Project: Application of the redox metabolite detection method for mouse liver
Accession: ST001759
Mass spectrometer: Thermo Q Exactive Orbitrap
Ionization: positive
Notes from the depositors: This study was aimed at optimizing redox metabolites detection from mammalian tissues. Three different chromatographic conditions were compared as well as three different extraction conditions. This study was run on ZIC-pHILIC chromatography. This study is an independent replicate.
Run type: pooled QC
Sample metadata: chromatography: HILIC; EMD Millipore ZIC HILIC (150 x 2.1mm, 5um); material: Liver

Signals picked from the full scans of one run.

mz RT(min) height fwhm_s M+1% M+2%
89.840 1.87 1.5e5 13 - -
86.728 1.87 1.5e5 13 - -
792.587 1.87 1.4e5 10 - -
87.173 1.87 1.4e5 13 - -
759.499 1.87 1.3e5 12 - -
87.286 1.87 1.3e5 15 - -
732.552 1.90 3.6e6 18 52 -
734.568 1.90 1.6e6 19 46 11
86.952 1.90 1.1e6 12 - -
730.537 1.90 8.0e5 16 44 -
184.073 1.90 6.0e5 24 - -
744.553 1.90 5.3e5 18 - -
746.567 1.90 4.3e5 18 47 18
770.565 1.90 4.2e5 15 41 -
794.603 1.90 2.2e5 13 55 30
610.182 1.90 2.1e5 13 58 42
87.287 1.90 1.9e5 12 - -
84.059 1.90 1.6e5 16 - -
84.619 1.90 1.6e5 10 - -
269.226 1.90 1.5e5 22 - -
87.511 1.90 1.4e5 16 - -
393.285 1.92 5.5e6 13 24 3
449.348 1.92 4.6e6 12 27 4
421.317 1.92 2.3e6 12 28 4
376.258 1.92 1.9e6 13 27 5
703.573 1.92 1.3e6 21 - -
704.577 2.00 5.8e5 21 28 -
526.292 2.00 2.1e5 15 28 -
454.388 2.02 2.5e5 12 - -
502.292 2.02 2.1e5 15 37 -
552.402 2.02 1.6e5 18 - -
583.323 2.02 1.4e5 16 - -
524.371 2.05 6.8e6 15 30 5
568.339 2.05 6.7e5 12 31 -
546.354 2.05 3.4e5 15 30 -
480.308 2.05 3.4e5 13 26 -
428.373 2.05 3.0e5 16 29 -
510.355 2.05 1.9e5 15 - -
522.355 2.07 2.1e6 15 31 -
482.324 2.07 5.8e5 16 35 -
426.357 2.07 4.0e5 13 26 -
228.195 2.07 2.8e5 27 - -
813.681 2.07 2.3e5 30 53 -
464.282 2.07 1.5e5 13 - -
74.096 2.10 1.6e7 9 - -
125.015 2.10 9.5e5 4 - -
544.339 2.10 9.2e5 15 29 -
454.292 2.10 7.6e5 16 35 -
520.339 2.12 2.1e6 15 28 -
787.665 2.12 1.8e5 25 - -
424.342 2.12 1.3e5 10 - -
496.339 2.15 1.4e7 15 26 5
400.341 2.15 3.5e5 16 30 -
494.324 2.15 3.2e5 16 30 -
613.350 2.15 1.5e5 12 - -
113.060 2.15 1.3e5 25 - -
74.096 2.17 1.5e7 19 5 -
239.097 2.17 6.3e5 12 - -
414.131 2.17 3.8e5 10 24 22
252.078 2.17 2.1e5 13 - -
165.046 2.17 1.8e5 9 - -
239.089 2.17 1.8e5 12 - -
903.819 2.17 1.5e5 178 - -
152.026 2.17 1.5e5 12 - -
238.099 2.20 1.7e8 12 14 32
220.088 2.20 6.8e5 13 20 36
235.090 2.20 6.3e5 10 13 -
518.321 2.20 4.5e5 16 25 -
115.054 2.20 1.8e5 7 - -
531.309 2.20 1.3e5 15 - -
241.093 2.22 2.1e5 12 - -
822.752 2.22 1.6e5 12 - -
163.031 2.25 2.7e5 15 - -
238.194 2.25 1.5e5 10 - -
534.295 2.25 1.3e5 16 - -
125.015 2.27 4.5e6 16 9 31
254.094 2.27 2.9e6 18 13 32
179.062 2.27 2.3e6 15 15 32
516.298 2.27 2.6e5 12 23 -
166.042 2.27 2.6e5 19 - -
902.815 2.27 2.5e5 30 - -
189.046 2.27 2.4e5 16 - -
226.180 2.27 1.7e5 13 - -
115.054 2.27 1.5e5 7 - -
796.523 2.27 1.5e5 39 - -
300.289 2.27 1.5e5 21 - -
874.783 2.27 1.4e5 21 - -
128.062 2.27 1.3e5 16 - -
224.083 2.30 5.0e7 12 12 31
207.057 2.30 9.7e6 12 12 32
400.115 2.30 6.9e5 9 18 30
533.325 2.30 6.8e5 12 30 -
222.068 2.30 6.0e5 12 12 33
480.277 2.30 2.3e5 13 - -
343.295 2.30 2.0e5 10 - -
225.081 2.30 1.9e5 12 - -
498.288 2.30 1.6e5 13 - -
226.076 2.32 2.4e5 9 - -
223.052 2.35 2.6e5 20 19 35
206.073 2.35 2.3e5 15 - -
253.100 2.37 3.6e5 9 - -
130.159 2.40 1.3e6 18 - -
619.163 2.42 1.5e5 11 40 -
416.110 2.45 1.5e6 6 22 32
430.126 2.45 4.1e5 6 - -
239.148 2.45 3.4e5 8 - -
192.159 2.45 3.2e5 8 - -
235.099 2.45 2.2e5 11 - -
314.232 2.45 1.9e5 6 - -
288.216 2.47 2.5e5 8 - -
240.078 2.52 4.3e6 21 13 32
74.096 2.55 1.0e7 6 - -
195.123 2.57 5.9e5 20 11 -
221.110 2.60 2.7e7 18 13 4
74.096 2.60 1.2e7 11 - -
237.105 2.60 9.7e5 15 - -
243.078 2.60 1.8e5 20 - -
222.109 2.60 1.8e5 18 - -
195.057 2.60 1.5e5 14 - -
209.073 2.60 1.3e5 17 - -
252.078 2.62 1.4e5 17 - -
242.094 2.62 1.4e5 20 - -
181.026 2.70 1.6e5 12 - -
74.096 2.75 1.1e7 9 - -
240.060 2.75 1.4e5 17 - -
238.063 2.77 3.9e5 18 - -
151.096 2.87 6.8e5 15 7 -
168.123 2.87 1.7e5 12 - -
260.185 2.90 7.5e5 20 15 -
930.847 3.00 1.7e5 72 67 -
123.055 3.05 7.5e6 5 - -
144.982 3.05 7.4e5 32 5 49
430.126 3.07 2.8e5 33 - -
128.953 3.07 2.6e5 60 - -
74.096 3.18 9.5e6 24 5 -
123.050 3.20 3.1e5 9 - -
123.055 3.23 4.5e7 14 7 -
124.052 3.23 3.5e5 14 - -
416.110 3.25 5.8e5 36 20 33
123.051 3.25 2.4e5 15 - -
153.066 3.28 5.7e5 17 7 -
74.096 3.33 8.2e6 18 - -
246.170 3.33 6.9e5 18 12 -
130.159 3.35 1.3e6 206 - -
436.341 3.35 3.1e5 210 - -
136.062 3.35 1.8e5 20 - -
250.093 3.38 3.8e6 15 12 -
472.915 3.38 1.8e5 15 - -
445.978 3.45 1.6e6 20 16 12
440.943 3.48 2.6e5 13 24 -
139.050 3.48 1.4e5 19 - -
474.009 3.50 7.3e5 12 21 13
466.907 3.53 2.5e5 12 15 20
450.933 3.55 3.6e5 12 21 16
413.137 3.55 1.5e5 22 - -
836.914 3.58 4.0e5 15 36 21
852.888 3.60 1.3e5 15 29 30
185.092 3.67 8.9e5 16 9 -
74.096 3.70 6.2e6 15 - -
74.096 3.80 4.3e6 7 - -
809.977 3.82 2.3e5 19 29 -
414.005 3.85 7.3e6 19 16 8
442.037 3.85 2.9e5 32 22 -
418.961 3.89 6.5e6 26 15 9
232.154 3.89 5.4e6 21 12 1
491.983 3.89 1.6e5 25 - -
814.933 3.92 2.2e6 29 36 25
150.112 3.92 2.4e5 19 - -
434.935 3.94 1.4e6 31 17 16
172.097 4.04 1.4e5 25 - -
836.914 4.09 4.7e5 16 32 23
852.888 4.09 1.3e5 16 38 36
268.104 4.14 2.2e6 21 10 -
876.800 4.17 1.9e5 187 - -
276.180 4.17 1.5e5 22 - -
878.814 4.17 1.4e5 67 - -
180.087 4.19 2.1e5 37 - -
407.269 4.24 2.7e5 239 - -
74.096 4.27 6.1e6 21 - -
220.118 4.27 8.2e5 21 10 -
440.943 4.29 3.3e5 47 16 11
904.830 4.39 2.2e5 72 53 -
74.096 4.52 5.7e6 24 - -
136.062 4.52 9.5e5 20 7 -
157.170 4.52 2.2e5 53 - -
930.847 4.52 1.9e5 66 - -
448.290 4.54 1.3e5 135 - -
218.138 4.74 2.8e6 20 11 1
114.066 4.74 5.1e5 17 - -
141.066 4.74 4.7e5 23 - -
416.110 4.74 1.5e5 26 - -
74.096 4.87 5.3e6 18 - -
166.086 4.87 4.2e6 20 10 -
120.081 4.87 2.4e6 20 9 -
176.113 4.89 3.4e5 20 - -
413.137 4.89 2.5e5 21 - -
158.118 4.92 2.2e6 11 10 -
129.105 4.92 1.5e5 20 - -
427.074 5.00 1.5e5 24 20 -
276.180 5.07 2.8e5 23 - -
137.046 5.20 8.4e6 11 5 -
74.096 5.22 4.7e6 6 - -
159.028 5.22 6.7e5 24 - -
182.104 5.22 4.7e5 20 10 -
138.043 5.22 1.4e5 20 - -
148.060 5.25 2.0e5 53 - -
175.002 5.30 1.3e5 24 - -
74.096 5.35 4.7e6 5 - -
74.096 5.45 5.0e6 12 - -
262.165 5.52 2.2e5 23 15 -
144.102 5.57 4.5e6 20 8 -
132.102 5.57 2.3e6 21 6 -
139.119 5.57 1.4e5 18 - -
74.096 5.60 4.7e6 15 - -
86.096 5.60 6.5e5 23 - -
137.046 5.72 5.4e6 6 - -
198.087 5.72 9.9e5 18 9 -
219.097 5.72 2.6e5 15 10 -
74.096 5.80 5.3e6 8 - -
162.076 5.80 5.8e5 24 7 -
204.115 5.88 2.3e5 17 19 -
141.066 5.88 2.0e5 18 - -
204.123 5.90 3.2e7 20 9 1
137.046 5.90 1.1e7 11 6 -
269.088 5.90 3.4e6 20 10 1
74.096 5.93 5.3e6 24 - -
307.043 5.93 1.4e6 21 11 -
314.145 5.93 4.6e5 21 18 -
118.081 5.93 2.5e5 11 - -
204.133 5.93 2.0e5 18 20 102
138.043 5.93 1.6e5 21 - -
291.069 5.95 3.8e6 21 11 -
114.091 5.95 7.5e5 376 - -
559.150 5.95 2.0e5 14 31 -
118.051 5.98 2.0e5 12 - -
313.051 5.98 1.9e5 21 - -
132.102 6.00 1.5e6 17 - -
118.082 6.00 5.9e5 12 - -
118.120 6.00 1.8e5 23 - -
309.041 6.00 1.4e5 20 - -
118.079 6.03 2.3e5 9 - -
118.094 6.03 1.5e5 14 - -
120.093 6.05 1.3e5 21 - -
118.086 6.08 1.0e8 20 - -
120.090 6.08 4.5e5 21 7 -
119.083 6.08 3.6e5 21 11 -
118.090 6.13 5.4e5 15 - -
118.093 6.13 1.6e5 18 - -
119.089 6.15 5.9e6 11 - -
189.087 6.15 1.8e6 20 - -
150.058 6.15 1.0e6 20 7 5
130.050 6.15 8.9e5 18 6 -
205.097 6.15 8.4e5 20 12 -
118.091 6.15 7.2e5 18 - -
172.060 6.15 3.3e5 18 - -
133.032 6.15 2.8e5 18 - -
211.069 6.15 2.7e5 17 - -
235.164 6.15 2.3e5 14 - -
156.072 6.15 2.2e5 18 - -
188.071 6.18 9.3e5 18 13 -
104.071 6.18 2.1e5 142 - -
190.090 6.23 1.3e5 20 - -
248.149 6.25 3.3e6 17 11 1
74.096 6.28 5.4e6 11 - -
128.953 6.28 5.5e5 78 - -
139.050 6.28 1.9e5 23 - -
128.953 6.40 5.1e5 6 - -
74.096 6.48 4.5e6 17 - -
138.055 6.48 2.2e6 23 - -
157.061 6.55 9.4e5 20 8 -
139.058 6.55 1.7e5 21 - -
128.953 6.68 5.7e5 8 - -
74.096 6.70 5.0e6 12 - -
204.134 6.80 2.7e5 20 16 -
144.927 6.80 1.5e5 167 - -
128.953 6.90 6.0e5 12 - -
104.071 6.93 9.5e5 20 5 -
74.097 6.95 4.5e6 6 - -
74.096 7.03 4.8e6 12 - -
304.175 7.05 9.9e5 17 15 3
170.092 7.05 7.1e5 18 8 -
130.086 7.05 2.9e5 36 - -
124.087 7.05 1.6e5 239 - -
72.081 7.08 2.8e5 20 - -
166.072 7.13 1.9e5 35 - -
130.159 7.16 1.2e6 65 - -
128.954 7.16 6.2e5 15 - -
238.099 7.16 3.9e5 6 - -
74.096 7.18 6.0e6 9 - -
786.164 7.23 2.7e5 18 36 10
128.954 7.26 6.2e5 6 - -
116.071 7.31 3.3e6 11 - -
240.109 7.31 1.3e5 20 - -
116.071 7.41 5.5e6 15 6 1
130.159 7.41 1.3e6 47 - -
122.084 7.41 5.2e5 18 - -
70.065 7.41 1.3e5 18 - -
74.096 7.43 6.1e6 6 - -
165.055 7.48 3.2e5 20 11 -
182.081 7.51 1.4e6 20 11 -
307.065 7.51 3.9e5 18 10 -
285.083 7.51 3.3e5 18 11 -
136.076 7.51 2.6e5 20 12 -
175.058 7.51 1.4e5 20 - -
153.041 7.53 3.7e5 18 8 -
160.097 7.53 3.3e5 18 - -
192.108 7.53 1.4e5 20 - -
74.096 7.56 5.9e6 17 - -
128.953 7.56 6.2e5 17 - -
334.186 7.56 2.4e5 14 16 -
236.014 7.58 1.8e5 24 - -
162.112 7.71 2.4e6 5 - -
146.081 7.71 4.1e5 20 9 -
74.096 7.73 6.1e6 14 - -
143.082 7.73 3.5e5 17 10 -
161.092 7.76 1.5e5 18 - -
209.003 7.83 2.3e5 20 - -
290.159 7.86 1.2e6 14 13 -
418.156 7.86 1.9e5 32 19 -
162.104 7.86 1.3e5 18 - -
162.118 7.91 1.8e5 11 - -
162.120 7.93 1.8e5 12 - -
162.112 7.96 3.3e7 15 7 1
74.096 7.96 6.6e6 9 5 -
810.132 7.96 2.9e5 15 28 15
160.133 7.99 4.2e6 15 7 -
118.086 7.99 7.7e5 6 - -
204.123 7.99 2.8e5 8 - -
162.105 7.99 2.3e5 18 - -
221.110 7.99 1.6e5 6 - -
144.102 7.99 1.3e5 15 - -
74.096 8.01 7.0e6 20 5 -
385.128 8.01 2.0e6 17 16 4
146.118 8.01 1.0e6 15 8 -
319.005 8.01 3.7e5 17 - -
175.108 8.01 2.5e5 15 - -
162.107 8.01 1.8e5 12 - -
181.008 8.04 6.2e5 18 3 -
247.128 8.04 1.4e5 15 - -
129.066 8.06 3.1e5 17 - -
407.110 8.06 1.8e5 15 - -
247.057 8.11 3.7e5 17 8 -
259.092 8.11 1.8e5 17 - -
128.953 8.16 3.8e5 8 - -
104.071 8.21 4.1e5 6 - -
192.050 8.21 1.4e5 24 - -
596.077 8.21 1.4e5 14 23 -
74.096 8.24 7.6e6 8 5 -
130.159 8.24 1.0e6 23 - -
276.144 8.24 7.4e5 14 12 -
574.094 8.24 5.1e5 14 22 5
144.927 8.29 1.3e5 23 - -
74.096 8.31 6.4e6 12 - -
139.018 8.31 1.3e5 116 - -
100.076 8.34 2.2e5 20 - -
118.086 8.36 3.6e6 15 5 -
128.954 8.36 6.5e5 12 - -
205.068 8.36 3.7e5 20 7 -
204.123 8.36 1.7e5 6 - -
322.106 8.41 1.6e5 15 16 -
74.096 8.46 6.8e6 11 5 -
248.113 8.46 3.6e5 14 12 -
233.063 8.46 1.6e5 26 - -
250.051 8.59 2.2e5 17 - -
203.053 8.61 4.8e6 27 6 1
234.077 8.61 1.2e6 20 9 5
130.159 8.61 8.1e5 64 - -
244.079 8.61 6.2e5 17 10 -
241.029 8.61 4.0e5 18 7 -
219.026 8.61 1.8e5 21 - -
383.115 8.61 1.4e5 17 - -
156.077 8.64 9.5e6 6 - -
146.165 8.64 3.2e5 87 - -
74.096 8.69 8.6e6 23 - -
441.163 8.69 1.9e6 15 20 3
120.065 8.69 8.7e5 15 5 -
307.026 8.69 4.4e5 24 6 -
219.047 8.69 1.7e5 14 - -
178.059 8.71 1.7e6 14 7 -
132.077 8.71 9.2e5 5 - -
377.050 8.71 2.8e5 21 13 -
232.042 8.74 1.4e5 29 - -
290.134 8.76 1.3e6 18 14 -
666.131 8.76 5.4e5 15 27 7
312.116 8.76 4.4e5 15 - -
156.083 8.76 1.5e5 15 - -
551.096 8.76 1.4e5 15 20 -
386.146 8.76 1.3e5 25 - -
156.077 8.79 3.1e7 17 7 -
110.071 8.79 1.4e6 12 8 -
391.101 8.79 6.2e5 20 13 4
306.154 8.79 4.9e5 14 13 -
390.105 8.79 1.8e5 21 - -
213.098 8.79 1.7e5 37 - -
302.070 8.79 1.4e5 27 - -
132.077 8.81 1.0e7 6 - -
355.068 8.81 2.6e6 23 11 4
165.088 8.81 8.9e5 16 - -
157.074 8.81 3.7e5 17 - -
156.084 8.81 1.6e5 15 - -
